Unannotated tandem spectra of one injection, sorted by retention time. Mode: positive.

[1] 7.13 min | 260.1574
125.8768 Th / 4
130.0657 Th / 3
145.0454 Th / 3
146.0598 Th / 9
147.0681 Th / 7
175.0632 Th / 100
176.0668 Th / 14
187.0584 Th / 3
188.0720 Th / 21
188.8611 Th / 2
189.0776 Th / 9
204.1065 Th / 3
205.1045 Th / 2
231.1023 Th / 2
258.2813 Th / 3

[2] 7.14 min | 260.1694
86.9902 Th / 2
146.0614 Th / 5
147.0653 Th / 5
161.0446 Th / 2
175.0630 Th / 100
176.0647 Th / 14
186.0542 Th / 3
187.0594 Th / 4
188.0711 Th / 34
256.1475 Th / 3
258.2747 Th / 2

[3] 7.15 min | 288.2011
124.0831 Th / 1
137.9571 Th / 1
143.0739 Th / 2
146.0596 Th / 6
175.0619 Th / 30
176.0663 Th / 2
187.0613 Th / 2
188.0667 Th / 6
189.0729 Th / 1
196.1429 Th / 2
199.0937 Th / 1
200.1463 Th / 2
202.0845 Th / 1
229.0739 Th / 2
245.2417 Th / 2
286.1816 Th / 4
286.3170 Th / 3
288.1968 Th / 100

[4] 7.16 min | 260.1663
130.0617 Th / 1
146.0585 Th / 2
147.0690 Th / 2
175.0630 Th / 19
176.0668 Th / 1
188.0684 Th / 4
189.0770 Th / 1
190.0766 Th / 1
201.0783 Th / 1
258.1519 Th / 1
260.1640 Th / 100

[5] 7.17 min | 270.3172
95.0830 Th / 2
139.0434 Th / 5
142.1060 Th / 3
186.0548 Th / 3
209.0700 Th / 6
214.8667 Th / 2
270.3148 Th / 100

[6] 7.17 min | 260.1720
130.0660 Th / 6
133.0524 Th / 5
146.0600 Th / 13
147.0678 Th / 6
148.0731 Th / 5
175.0622 Th / 100
176.0676 Th / 26
188.0710 Th / 27
189.0639 Th / 4
189.0952 Th / 5

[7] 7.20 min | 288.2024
111.9519 Th / 9
147.0688 Th / 19
149.1287 Th / 7
159.0488 Th / 11
159.0702 Th / 9
162.0807 Th / 8
169.1253 Th / 8
174.0452 Th / 6
175.0617 Th / 100
176.0726 Th / 21
188.0719 Th / 37
202.0862 Th / 10
203.1442 Th / 15
214.0870 Th / 7
286.1763 Th / 30
286.3110 Th / 22

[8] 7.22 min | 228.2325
84.0827 Th / 12
97.1039 Th / 5
153.1369 Th / 4
228.2290 Th / 100

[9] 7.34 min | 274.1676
102.0905 Th / 34
121.0981 Th / 20
153.1006 Th / 20
159.0585 Th / 31
162.0475 Th / 15
175.0629 Th / 100
176.0633 Th / 63
186.8781 Th / 22
188.0696 Th / 42
189.0515 Th / 19
200.1052 Th / 28
231.1432 Th / 28
238.1427 Th / 27
259.1085 Th / 29
272.1621 Th / 18
272.2032 Th / 32
272.2981 Th / 27

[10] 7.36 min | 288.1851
121.1029 Th / 11
130.0681 Th / 7
146.0611 Th / 20
147.0666 Th / 13
157.0383 Th / 8
157.1273 Th / 12
163.0639 Th / 10
170.0582 Th / 11
175.0319 Th / 11
175.0601 Th / 100
178.1323 Th / 9
187.0654 Th / 10
188.0708 Th / 31
189.0804 Th / 11
248.9132 Th / 10
286.1850 Th / 35
286.2425 Th / 6
286.3048 Th / 29

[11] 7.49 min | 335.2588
149.1044 Th / 8
172.1228 Th / 9
186.8778 Th / 7
259.1062 Th / 5
266.8252 Th / 9
333.1138 Th / 5
333.2217 Th / 7
333.3279 Th / 5
335.2538 Th / 100

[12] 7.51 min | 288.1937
87.0448 Th / 1
135.1153 Th / 1
137.0996 Th / 2
142.0683 Th / 2
146.0600 Th / 5
147.0628 Th / 4
163.7951 Th / 1
174.0545 Th / 1
175.0622 Th / 21
176.0701 Th / 2
184.8832 Th / 1
186.0608 Th / 2
188.0705 Th / 10
189.0771 Th / 3
190.0926 Th / 1
196.1225 Th / 1
197.0430 Th / 2
214.0731 Th / 1
230.1246 Th / 1
241.1350 Th / 2
251.2037 Th / 2
253.2161 Th / 2
265.8578 Th / 1
269.2894 Th / 1
286.1780 Th / 5
286.3074 Th / 4
286.3586 Th / 2
288.1954 Th / 100

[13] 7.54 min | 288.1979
146.0611 Th / 1
147.0654 Th / 1
159.0849 Th / 1
161.0467 Th / 2
168.8664 Th / 1
174.9629 Th / 1
175.0616 Th / 18
176.0678 Th / 4
178.1747 Th / 1
186.0531 Th / 1
187.0535 Th / 1
188.0731 Th / 5
189.0784 Th / 1
190.0798 Th / 1
201.0765 Th / 1
202.0838 Th / 1
231.0861 Th / 1
269.2975 Th / 1
286.1814 Th / 3
286.3118 Th / 4
288.1959 Th / 100

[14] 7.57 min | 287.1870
92.9114 Th / 4
147.0685 Th / 12
159.0519 Th / 4
162.0538 Th / 5
168.0389 Th / 7
175.0617 Th / 100
182.0565 Th / 9
186.0545 Th / 4
187.0591 Th / 17
188.0719 Th / 21
189.0739 Th / 7
190.0815 Th / 6
201.0822 Th / 7
248.0744 Th / 3
274.1169 Th / 6
285.2930 Th / 4
287.1868 Th / 32

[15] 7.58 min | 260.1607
130.0613 Th / 1
146.0605 Th / 2
147.0656 Th / 1
175.0628 Th / 15
176.0660 Th / 2
186.0560 Th / 1
188.0700 Th / 4
189.0787 Th / 1
258.1512 Th / 1
260.1644 Th / 100

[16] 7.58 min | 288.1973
85.0988 Th / 1
95.0910 Th / 2
102.0507 Th / 1
115.0437 Th / 1
117.0481 Th / 2
146.0592 Th / 4
147.0689 Th / 2
154.0849 Th / 1
168.0827 Th / 1
172.0759 Th / 1
174.0508 Th / 1
175.0626 Th / 27
176.0676 Th / 4
186.0569 Th / 1
188.0726 Th / 7
189.0808 Th / 2
190.0843 Th / 2
202.0844 Th / 2
215.0014 Th / 1
243.0915 Th / 1
270.0992 Th / 1
286.1808 Th / 3
286.3100 Th / 6
288.1951 Th / 100

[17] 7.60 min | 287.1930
117.0578 Th / 6
130.0660 Th / 6
147.0566 Th / 5
158.0590 Th / 8
159.0487 Th / 9
159.0703 Th / 6
160.0763 Th / 15
173.0676 Th / 8
174.0596 Th / 8
175.0631 Th / 100
176.0706 Th / 17
177.0444 Th / 5
179.0925 Th / 7
183.0665 Th / 6
184.0862 Th / 8
186.0514 Th / 9
186.0982 Th / 15
188.0689 Th / 47
189.0583 Th / 7
189.0747 Th / 10
199.1010 Th / 10
202.0886 Th / 6
203.0873 Th / 8
206.0725 Th / 9
229.1011 Th / 9
244.1335 Th / 11
272.0872 Th / 8
285.2964 Th / 5

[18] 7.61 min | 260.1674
130.0611 Th / 1
146.0596 Th / 2
147.0675 Th / 2
174.0534 Th / 1
175.0624 Th / 19
176.0651 Th / 3
188.0690 Th / 3
189.0751 Th / 2
260.1639 Th / 100

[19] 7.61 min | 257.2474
79.0570 Th / 13
83.0486 Th / 10
85.1033 Th / 14
86.1050 Th / 10
87.0430 Th / 12
117.0896 Th / 22
130.0665 Th / 24
132.0434 Th / 9
134.1618 Th / 14
143.0853 Th / 13
147.0696 Th / 18
175.0623 Th / 100
184.0757 Th / 10
186.0543 Th / 81
186.0900 Th / 7
188.0695 Th / 18
196.0761 Th / 15
196.1433 Th / 8
200.0632 Th / 8
200.1036 Th / 9
202.0855 Th / 10
214.0817 Th / 9
257.2498 Th / 51

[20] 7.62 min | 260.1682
118.0672 Th / 1
146.0588 Th / 2
147.0644 Th / 1
175.0628 Th / 15
176.0668 Th / 4
188.0711 Th / 4
189.0786 Th / 3
200.1110 Th / 1
258.1454 Th / 1
260.1643 Th / 100

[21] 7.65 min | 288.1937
132.0419 Th / 3
142.0666 Th / 1
146.0543 Th / 1
148.0703 Th / 2
152.0793 Th / 1
175.0649 Th / 18
176.0684 Th / 2
186.0558 Th / 3
188.0702 Th / 10
189.0819 Th / 2
201.1168 Th / 1
202.0857 Th / 1
286.1834 Th / 7
286.3104 Th / 8
288.1958 Th / 100

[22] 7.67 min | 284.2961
83.0487 Th / 3
91.0645 Th / 4
115.0528 Th / 4
116.1064 Th / 5
144.1375 Th / 3
149.1315 Th / 2
175.0694 Th / 7
176.0725 Th / 2
185.9756 Th / 2
186.0565 Th / 2
186.1025 Th / 2
187.0556 Th / 2
188.0692 Th / 6
200.0633 Th / 3
209.1760 Th / 5
254.8829 Th / 3
259.9006 Th / 3
268.0363 Th / 2
281.8369 Th / 3
282.2743 Th / 4
284.2952 Th / 100

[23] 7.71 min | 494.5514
95.0858 Th / 66
109.1013 Th / 100
113.0184 Th / 46
116.9911 Th / 50
117.0919 Th / 76
121.1000 Th / 76
133.1034 Th / 88
165.0892 Th / 98
173.0248 Th / 66
173.1128 Th / 66
175.1315 Th / 66
177.1630 Th / 46
243.2119 Th / 46
246.9875 Th / 82
270.2322 Th / 56
276.1649 Th / 50
323.2379 Th / 100
338.2846 Th / 56
346.2173 Th / 56
346.3641 Th / 66
383.3211 Th / 48
415.3689 Th / 48
440.3675 Th / 58
454.3367 Th / 68
456.3488 Th / 54
460.2609 Th / 72
477.8389 Th / 76
480.3665 Th / 66

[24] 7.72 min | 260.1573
146.0601 Th / 14
147.0677 Th / 15
175.0622 Th / 100
176.0697 Th / 15
188.0708 Th / 20
189.0793 Th / 5
244.2551 Th / 3

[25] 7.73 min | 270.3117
85.1014 Th / 11
86.1039 Th / 8
172.0796 Th / 8
183.1225 Th / 6
185.0832 Th / 5
208.1045 Th / 5
214.0936 Th / 7
228.8894 Th / 4
270.3148 Th / 100

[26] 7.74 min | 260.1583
146.0589 Th / 21
147.0637 Th / 13
161.0501 Th / 6
174.0558 Th / 8
175.0626 Th / 100
176.0679 Th / 17
186.0546 Th / 6
188.0671 Th / 14
189.0755 Th / 5
258.1453 Th / 4

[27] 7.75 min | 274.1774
135.0417 Th / 2
139.0925 Th / 2
146.0533 Th / 2
147.0731 Th / 3
172.0753 Th / 2
175.0636 Th / 15
176.0696 Th / 3
184.8902 Th / 2
188.0655 Th / 3
189.0773 Th / 4
200.0711 Th / 2
204.1539 Th / 2
272.1975 Th / 4
272.2865 Th / 3
274.1787 Th / 100

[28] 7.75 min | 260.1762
133.0515 Th / 3
134.0587 Th / 3
146.0608 Th / 9
147.0683 Th / 6
162.0552 Th / 5
175.0630 Th / 100
176.0663 Th / 11
188.0696 Th / 14
189.0746 Th / 7
227.1629 Th / 3

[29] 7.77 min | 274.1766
134.0529 Th / 2
146.0605 Th / 4
147.0668 Th / 2
154.1212 Th / 1
161.8228 Th / 1
162.1702 Th / 2
175.0611 Th / 15
176.0734 Th / 3
188.0747 Th / 6
219.1430 Th / 2
229.1910 Th / 2
249.8950 Th / 1
257.2450 Th / 3
272.2067 Th / 3
272.2962 Th / 2
272.3180 Th / 2
274.1798 Th / 100

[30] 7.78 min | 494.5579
83.0866 Th / 100
95.0871 Th / 54
98.9795 Th / 82
109.1003 Th / 77
163.0748 Th / 77
166.0080 Th / 79
190.1711 Th / 74
211.1267 Th / 54
229.0365 Th / 72
251.1976 Th / 54
270.3220 Th / 51
315.2722 Th / 56
318.0854 Th / 54
341.2473 Th / 59
345.2802 Th / 59
396.2307 Th / 77
418.2516 Th / 41
435.3599 Th / 44
448.9838 Th / 51
475.3831 Th / 49
476.3946 Th / 92
477.3685 Th / 64
492.4398 Th / 41
492.5388 Th / 74

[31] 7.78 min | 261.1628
146.0589 Th / 15
147.0669 Th / 7
175.0622 Th / 100
176.0678 Th / 16
188.0686 Th / 17
189.0763 Th / 9
247.9337 Th / 3
259.1378 Th / 3

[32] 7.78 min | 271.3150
115.0535 Th / 29
172.0777 Th / 18
175.0572 Th / 26
188.0712 Th / 31
189.1172 Th / 22
230.2448 Th / 22
255.1637 Th / 31
257.1567 Th / 24
271.3148 Th / 100

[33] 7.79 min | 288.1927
99.1171 Th / 1
130.0677 Th / 1
135.0295 Th / 1
146.0619 Th / 4
147.0727 Th / 2
174.0584 Th / 1
175.0631 Th / 14
176.0668 Th / 2
177.0772 Th / 1
186.0532 Th / 1
188.0681 Th / 3
189.0756 Th / 1
200.9495 Th / 1
279.7079 Th / 1
286.1351 Th / 1
286.1824 Th / 3
286.3055 Th / 4
286.3382 Th / 1
288.1949 Th / 100

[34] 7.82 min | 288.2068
85.1024 Th / 9
119.0752 Th / 8
120.0790 Th / 5
121.0710 Th / 7
133.0531 Th / 7
146.0611 Th / 12
147.0665 Th / 17
174.0523 Th / 14
175.0618 Th / 100
176.0694 Th / 21
184.0777 Th / 5
186.0597 Th / 8
188.0709 Th / 37
198.0888 Th / 5
214.8638 Th / 7
217.1951 Th / 8
230.8048 Th / 8
234.8975 Th / 5
239.1044 Th / 7
286.1764 Th / 25
286.3103 Th / 36

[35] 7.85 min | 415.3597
111.1192 Th / 7
133.0987 Th / 5
135.1164 Th / 10
151.0739 Th / 100
152.0777 Th / 14
153.0784 Th / 7
154.1340 Th / 6
159.1146 Th / 5
165.0973 Th / 6
171.1344 Th / 5
175.0954 Th / 5
181.1527 Th / 6
184.1800 Th / 5
186.1780 Th / 5
191.1024 Th / 10
192.0639 Th / 6
192.8961 Th / 5
193.0525 Th / 6
199.1665 Th / 7
205.1237 Th / 7
227.2040 Th / 12
231.2077 Th / 5
243.1921 Th / 10
251.2686 Th / 5
273.2268 Th / 10
292.7915 Th / 6
413.3239 Th / 6
413.3628 Th / 5

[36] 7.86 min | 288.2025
85.1055 Th / 6
119.0729 Th / 6
132.0765 Th / 4
135.0668 Th / 6
146.0601 Th / 13
147.0633 Th / 9
156.0790 Th / 6
170.0287 Th / 5
174.0417 Th / 7
175.0622 Th / 100
176.0672 Th / 9
186.0521 Th / 11
188.0707 Th / 24
189.0704 Th / 6
200.0690 Th / 6
201.0730 Th / 5
204.0933 Th / 8
207.1925 Th / 4
215.1084 Th / 6
229.1052 Th / 4
286.1793 Th / 28
286.3097 Th / 15

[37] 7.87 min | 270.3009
125.9631 Th / 55
127.1063 Th / 48
172.0726 Th / 100
175.0663 Th / 66
253.1964 Th / 32
267.1028 Th / 40

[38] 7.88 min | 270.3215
124.0918 Th / 57
131.0810 Th / 64
135.0784 Th / 62
152.1416 Th / 71
157.8606 Th / 62
166.0597 Th / 69
185.0840 Th / 100
217.1979 Th / 40
235.1552 Th / 88
245.9633 Th / 83

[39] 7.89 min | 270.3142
85.1005 Th / 6
125.0695 Th / 5
143.0833 Th / 8
155.0574 Th / 4
174.0546 Th / 6
175.0620 Th / 5
184.0710 Th / 5
211.1951 Th / 5
270.3169 Th / 100

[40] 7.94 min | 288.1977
109.1027 Th / 1
118.0081 Th / 1
129.1119 Th / 1
146.0623 Th / 3
147.0642 Th / 2
157.0543 Th / 1
160.0740 Th / 1
174.0506 Th / 2
175.0618 Th / 15
176.0632 Th / 3
186.0559 Th / 1
188.0700 Th / 7
189.0750 Th / 2
199.9382 Th / 1
202.0817 Th / 1
216.1092 Th / 1
242.9784 Th / 1
244.1393 Th / 1
269.0619 Th / 1
269.7335 Th / 1
270.7853 Th / 1
285.9984 Th / 1
286.1750 Th / 1
286.3103 Th / 5
288.1962 Th / 100

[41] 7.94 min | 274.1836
86.9023 Th / 3
147.0689 Th / 4
158.0569 Th / 4
175.0631 Th / 17
176.0687 Th / 2
177.0779 Th / 2
186.0526 Th / 3
188.0714 Th / 8
202.0834 Th / 2
229.1732 Th / 2
272.1705 Th / 2
272.2016 Th / 2
274.1806 Th / 100

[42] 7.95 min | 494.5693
95.0836 Th / 6
133.0842 Th / 3
134.0857 Th / 3
164.9196 Th / 3
173.1319 Th / 4
188.0367 Th / 4
194.1069 Th / 4
203.1322 Th / 4
249.1348 Th / 4
269.3001 Th / 4
270.3305 Th / 5
307.1028 Th / 3
307.2539 Th / 2
355.1775 Th / 3
373.3078 Th / 7
374.3035 Th / 2
392.3294 Th / 2
397.3391 Th / 2
451.9539 Th / 4
474.3017 Th / 3
477.3132 Th / 2
477.3831 Th / 4
480.4151 Th / 3
492.3965 Th / 3
494.5643 Th / 100

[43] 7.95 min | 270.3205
173.0842 Th / 77
175.0623 Th / 83
196.0636 Th / 100

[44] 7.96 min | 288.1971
125.0976 Th / 1
146.0597 Th / 2
147.0665 Th / 2
160.0650 Th / 1
161.0480 Th / 1
162.0471 Th / 1
163.0556 Th / 1
166.0263 Th / 1
175.0627 Th / 17
176.0674 Th / 3
188.0682 Th / 3
189.0774 Th / 2
190.7744 Th / 1
197.0779 Th / 1
200.0778 Th / 1
207.2091 Th / 1
227.0446 Th / 1
278.2831 Th / 1
286.1501 Th / 1
286.1767 Th / 3
286.3065 Th / 6
288.1953 Th / 100

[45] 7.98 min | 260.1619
130.0688 Th / 1
146.0610 Th / 2
147.0682 Th / 3
162.0560 Th / 1
175.0626 Th / 17
176.0672 Th / 2
186.0534 Th / 1
188.0700 Th / 3
189.0820 Th / 1
260.1644 Th / 100

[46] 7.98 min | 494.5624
116.0690 Th / 4
142.0717 Th / 4
173.1167 Th / 2
173.1564 Th / 3
177.1089 Th / 4
214.1564 Th / 6
224.1203 Th / 3
235.2031 Th / 4
242.2854 Th / 4
253.9054 Th / 2
260.1616 Th / 4
263.2698 Th / 3
270.3146 Th / 4
282.2255 Th / 5
284.7979 Th / 3
285.1708 Th / 3
290.1606 Th / 5
306.2562 Th / 2
317.3231 Th / 3
337.2179 Th / 2
375.2391 Th / 3
397.2879 Th / 4
437.2080 Th / 3
444.3633 Th / 3
453.3459 Th / 5
491.3524 Th / 3
492.3539 Th / 12
494.5693 Th / 100

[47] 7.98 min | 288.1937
109.9677 Th / 1
111.9234 Th / 1
146.0608 Th / 2
158.0649 Th / 1
163.0609 Th / 1
170.0992 Th / 1
174.0547 Th / 1
175.0622 Th / 15
176.0720 Th / 1
186.0555 Th / 2
186.0968 Th / 1
188.0696 Th / 8
189.0808 Th / 1
202.0870 Th / 1
204.1077 Th / 1
220.0562 Th / 1
269.1505 Th / 1
286.1815 Th / 3
286.3073 Th / 3
288.1951 Th / 100

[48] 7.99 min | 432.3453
81.0535 Th / 4
98.9869 Th / 29
109.0641 Th / 3
120.0800 Th / 4
121.0678 Th / 5
138.0547 Th / 30
149.1312 Th / 5
151.0768 Th / 9
165.0930 Th / 5
165.1626 Th / 5
166.0493 Th / 100
167.0493 Th / 4
189.0894 Th / 8
201.1659 Th / 4
207.1460 Th / 5
214.9844 Th / 5
229.0002 Th / 4
234.0742 Th / 4
256.2182 Th / 4
261.1690 Th / 4
281.0994 Th / 4
298.1890 Th / 4
331.9554 Th / 4
341.2453 Th / 4
409.2442 Th / 3
413.3344 Th / 6
415.3427 Th / 3
432.3422 Th / 53

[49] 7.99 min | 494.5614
83.0840 Th / 3
87.0463 Th / 3
98.9832 Th / 3
105.0713 Th / 2
116.1133 Th / 2
119.0855 Th / 5
133.0998 Th / 2
175.1455 Th / 2
188.0332 Th / 2
213.1521 Th / 3
218.8697 Th / 3
264.1770 Th / 3
292.1937 Th / 3
296.1221 Th / 3
316.0647 Th / 4
343.1095 Th / 6
363.3892 Th / 2
364.1764 Th / 3
435.2392 Th / 3
436.2863 Th / 3
437.2252 Th / 3
447.2975 Th / 3
465.7823 Th / 3
489.3125 Th / 2
491.3648 Th / 3
492.2033 Th / 3
492.3457 Th / 6
494.5642 Th / 100

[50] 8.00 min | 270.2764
148.0743 Th / 12
159.0650 Th / 10
165.1164 Th / 15
186.0550 Th / 33
250.1787 Th / 11
251.2868 Th / 11
270.2791 Th / 100

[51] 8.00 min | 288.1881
130.0594 Th / 6
147.0658 Th / 17
150.1020 Th / 5
155.1310 Th / 5
158.0614 Th / 6
162.0529 Th / 5
174.0492 Th / 3
175.0620 Th / 100
176.0671 Th / 4
177.1328 Th / 3
188.0692 Th / 68
189.0782 Th / 18
201.0739 Th / 4
202.0909 Th / 10
211.9739 Th / 3
266.7206 Th / 4
286.1821 Th / 23
286.3076 Th / 26

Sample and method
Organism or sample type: Homo sapiens
Acquired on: maXis
Study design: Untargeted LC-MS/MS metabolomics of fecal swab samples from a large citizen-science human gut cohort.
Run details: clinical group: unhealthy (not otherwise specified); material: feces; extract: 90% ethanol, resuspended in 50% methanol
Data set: AmericanGut3K dataset
